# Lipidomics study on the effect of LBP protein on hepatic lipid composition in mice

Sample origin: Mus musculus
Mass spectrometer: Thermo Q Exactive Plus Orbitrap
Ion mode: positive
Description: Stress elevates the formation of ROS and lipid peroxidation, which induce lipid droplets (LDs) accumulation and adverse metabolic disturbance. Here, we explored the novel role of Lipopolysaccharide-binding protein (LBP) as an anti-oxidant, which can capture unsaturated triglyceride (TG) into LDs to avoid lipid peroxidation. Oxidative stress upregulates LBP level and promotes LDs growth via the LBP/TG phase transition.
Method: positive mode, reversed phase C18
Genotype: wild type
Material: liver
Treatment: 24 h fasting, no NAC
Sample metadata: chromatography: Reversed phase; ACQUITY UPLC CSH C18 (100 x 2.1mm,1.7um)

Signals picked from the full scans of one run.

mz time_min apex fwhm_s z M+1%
301.2316 11.11 2.9e6 4 - -
265.2519 11.11 2.0e6 6 - -
636.2670 11.13 4.8e6 5 1 48
282.9137 11.13 2.3e6 7 - -
1260.0312 11.15 1.4e7 7 1 74
665.5890 11.15 7.3e6 20 1 31
754.5743 11.17 5.2e6 12 1 49
605.5507 11.18 4.1e6 5 1 40
782.6493 11.18 2.4e6 4 1 58
1492.1251 11.18 1.7e6 3 - -
822.5993 11.20 1.4e7 6 1 55
792.5527 11.20 1.3e7 5 1 43
574.5542 11.20 7.6e6 6 1 43
734.5674 11.20 6.6e6 11 - -
648.5548 11.20 6.2e6 5 1 44
790.5344 11.20 3.5e6 4 - -
780.5508 11.20 3.4e6 21 1 33
680.4788 11.20 2.5e6 18 1 64
614.5484 11.20 2.5e6 7 1 44
639.4961 11.20 2.2e6 25 - -
833.6670 11.20 1.5e6 9 - -
666.5150 11.20 1.4e6 7 - -
592.5659 11.22 1.6e7 6 1 39
834.5986 11.22 1.4e7 5 1 49
874.7829 11.22 1.3e7 4 1 72
756.6329 11.22 1.1e7 6 1 48
876.7987 11.22 9.8e6 4 1 59
832.5826 11.22 8.7e6 4 1 64
635.5444 11.22 8.2e6 12 - -
872.7691 11.22 6.7e6 4 1 73
900.7989 11.22 5.9e6 4 1 62
740.5210 11.22 5.2e6 5 1 36
902.8131 11.22 5.1e6 4 1 51
898.7831 11.22 5.0e6 5 - -
848.7669 11.22 4.8e6 4 1 66
850.7822 11.22 3.4e6 3 - -
896.7680 11.22 2.8e6 4 1 38
756.5507 11.22 2.7e6 10 1 43
685.5580 11.22 2.6e6 10 - -
659.5420 11.22 2.6e6 9 - -
846.7524 11.22 2.6e6 4 - -
804.5495 11.22 2.4e6 4 - -
703.5725 11.22 2.4e6 3 - -
664.4565 11.22 2.4e6 7 - -
742.5364 11.22 2.2e6 6 - -
904.7568 11.22 2.2e6 7 - -
922.7844 11.22 1.9e6 3 1 56
920.7663 11.22 1.6e6 5 - -
752.5583 11.22 1.5e6 10 - -
828.5497 11.22 1.5e6 5 - -
568.5637 11.22 1.5e6 6 - -
1543.1462 11.22 1.4e6 5 - -
632.5254 11.22 1.4e6 8 - -
618.5820 11.23 1.5e7 7 1 39
600.5716 11.23 6.8e6 7 1 41
766.5738 11.23 4.4e6 6 1 53
874.6667 11.23 3.4e6 7 1 67
655.5665 11.23 2.1e6 5 - -
738.6228 11.23 1.6e6 4 - -
836.5426 11.23 1.1e6 40 - -
645.5444 11.25 1.2e7 5 - -
761.6507 11.25 1.0e7 6 1 44
780.5887 11.25 5.9e6 7 1 55
669.5420 11.25 4.0e6 6 - -
818.5660 11.25 2.4e6 6 1 69
707.5008 11.25 2.3e6 6 1 72
1286.0443 11.25 1.6e6 4 1 72
647.5522 11.25 1.4e6 4 - -
691.5265 11.27 1.5e7 6 1 44
824.6511 11.27 7.5e6 6 1 48
710.5929 11.27 4.4e6 6 1 43
714.5985 11.27 4.1e6 9 1 57
365.3042 11.27 4.0e6 5 1 24
523.4497 11.27 3.6e6 5 1 34
541.4604 11.27 2.7e6 5 - -
628.5383 11.27 2.0e6 4 - -
387.2885 11.27 1.5e6 4 - -
1484.9177 11.28 1.4e7 6 1 83
1501.9439 11.28 3.9e6 7 1 87
1506.8996 11.28 1.7e6 6 1 95
274.2733 11.28 1.5e6 52 - -
676.5294 11.30 4.9e6 5 1 49
659.5012 11.30 2.6e6 5 1 47
269.2257 11.30 1.1e6 8 - -
776.6148 11.32 1.2e7 7 1 55
808.6638 11.32 7.9e6 6 1 55
818.6407 11.32 3.4e6 8 1 46
864.6454 11.32 2.2e6 7 1 57
746.6050 11.32 2.2e6 6 1 57
990.7447 11.32 1.9e6 5 1 65
1146.7723 11.32 1.5e6 6 1 84
200.1644 11.32 1.4e6 6 - -
830.6486 11.32 1.3e6 7 1 72
790.6555 11.32 1.0e6 4 - -
800.6030 11.32 1.0e6 9 - -
644.5969 11.34 1.7e7 6 1 48
813.6819 11.34 1.0e7 6 1 45
821.6488 11.34 9.6e6 6 1 50
626.5869 11.34 6.3e6 5 1 48
738.6019 11.34 4.5e6 5 1 42
736.6080 11.34 3.4e6 6 1 45
666.5785 11.34 3.3e6 5 1 40
900.6832 11.34 1.8e6 6 1 71
1231.7939 11.34 1.1e6 11 - -
932.7016 11.35 2.1e6 5 1 59
648.5554 11.37 1.7e7 6 1 47
690.6021 11.37 7.1e6 6 1 50
646.5481 11.37 4.7e6 6 - -
653.5106 11.37 2.8e6 6 1 41
782.6485 11.37 1.7e6 6 1 52
805.6772 11.39 1.7e7 6 1 52
840.6458 11.39 1.3e7 8 1 58
795.6340 11.39 1.2e7 6 1 52
830.6040 11.39 6.1e6 6 1 61
683.5004 11.39 4.7e6 8 1 46
363.2885 11.39 3.2e6 8 1 27
690.5665 11.39 1.4e6 6 1 51
327.2883 11.39 1.1e6 6 - -
822.6347 11.41 1.6e7 5 1 53
674.5712 11.41 6.1e6 8 1 47
598.5404 11.41 3.4e6 6 1 35
603.4952 11.41 2.3e6 7 1 37
829.6819 11.41 1.6e6 5 - -
679.5262 11.41 1.2e6 7 - -
768.5902 11.41 1.1e6 8 1 52
878.6599 11.41 1.1e6 4 1 74
627.5347 11.43 4.4e6 10 1 50
658.5767 11.43 1.4e6 5 1 45
866.6617 11.44 1.4e7 7 1 59
644.5612 11.44 6.7e6 5 1 24
826.5703 11.44 2.0e6 7 1 68
700.5871 11.44 1.9e6 6 1 63
1175.8131 11.44 1.4e6 6 1 77
649.5166 11.44 1.2e6 6 - -
825.6854 11.46 4.9e6 7 1 60
852.6454 11.46 3.3e6 6 1 44
670.5767 11.46 2.6e6 6 1 46
802.5722 11.46 1.7e6 6 1 55
580.5654 11.46 1.3e6 6 - -
568.5653 11.48 1.4e7 6 1 38
770.6012 11.48 1.6e6 8 1 48
590.5480 11.48 1.4e6 6 - -
653.5500 11.48 1.3e6 7 - -
844.6435 11.53 4.3e6 10 - -
1149.7983 11.53 2.4e6 7 1 91
1171.7769 11.53 1.6e6 6 - -
872.6779 11.53 1.3e6 11 1 51
905.8340 11.53 1.1e6 10 1 61
929.8345 11.53 1.0e6 5 1 53
850.6670 11.56 1.2e7 8 1 54
707.5007 11.56 1.0e7 7 1 46
1206.7898 11.56 9.9e6 22 1 65
774.6357 11.56 9.2e6 6 1 62
1189.7632 11.56 6.0e6 24 1 68
740.6185 11.56 4.5e6 6 1 51
1232.8058 11.56 2.1e6 21 1 65
733.5158 11.56 1.9e6 6 1 52
1134.7857 11.56 1.3e6 5 - -
765.5762 11.56 1.1e6 36 - -
832.6216 11.56 9.7e5 5 - -
341.3042 11.59 1.1e7 6 1 21
717.5428 11.59 8.2e6 7 1 51
669.5452 11.59 7.7e6 6 1 39
845.6468 11.59 2.8e6 10 - -
385.2727 11.59 2.5e6 5 - -
367.3200 11.59 2.0e6 6 1 24
612.5920 11.59 1.4e6 10 1 43
651.5348 11.59 1.4e6 8 - -
695.5613 11.59 1.3e6 5 1 50
311.2362 11.59 1.1e6 6 - -
846.6364 11.61 1.7e6 9 1 59
806.6046 11.62 1.7e7 7 1 51
629.5111 11.62 1.7e7 6 1 45
606.5819 11.62 4.2e6 6 1 41
645.4858 11.62 2.6e6 6 1 42
589.5182 11.62 2.5e6 6 1 40
327.2884 11.62 2.5e6 7 - -
916.6781 11.62 2.0e6 7 1 53
588.5711 11.62 1.6e6 6 - -
782.6046 11.64 9.6e6 7 1 56
798.6360 11.64 2.1e6 7 - -
1211.7455 11.64 1.3e6 20 - -
822.5977 11.64 9.9e5 6 - -
622.6130 11.66 1.6e7 6 1 49
716.6178 11.66 1.5e7 7 1 47
562.5546 11.66 1.1e7 6 1 39
671.5605 11.66 1.0e7 6 1 45
876.6826 11.66 6.3e6 7 1 53
786.2556 11.66 5.2e6 6 1 70
828.6461 11.66 4.4e6 12 - -
602.5477 11.66 3.5e6 6 1 41
785.2311 11.66 3.1e6 6 - -
653.5498 11.66 2.0e6 6 - -
794.6429 11.66 2.0e6 8 - -
740.5824 11.66 1.2e6 5 - -
655.5270 11.68 1.3e7 7 1 48
709.5161 11.68 7.7e6 7 1 44
890.6611 11.68 5.0e6 7 1 55
389.3041 11.68 2.6e6 7 1 26
671.5020 11.68 2.4e6 7 1 51
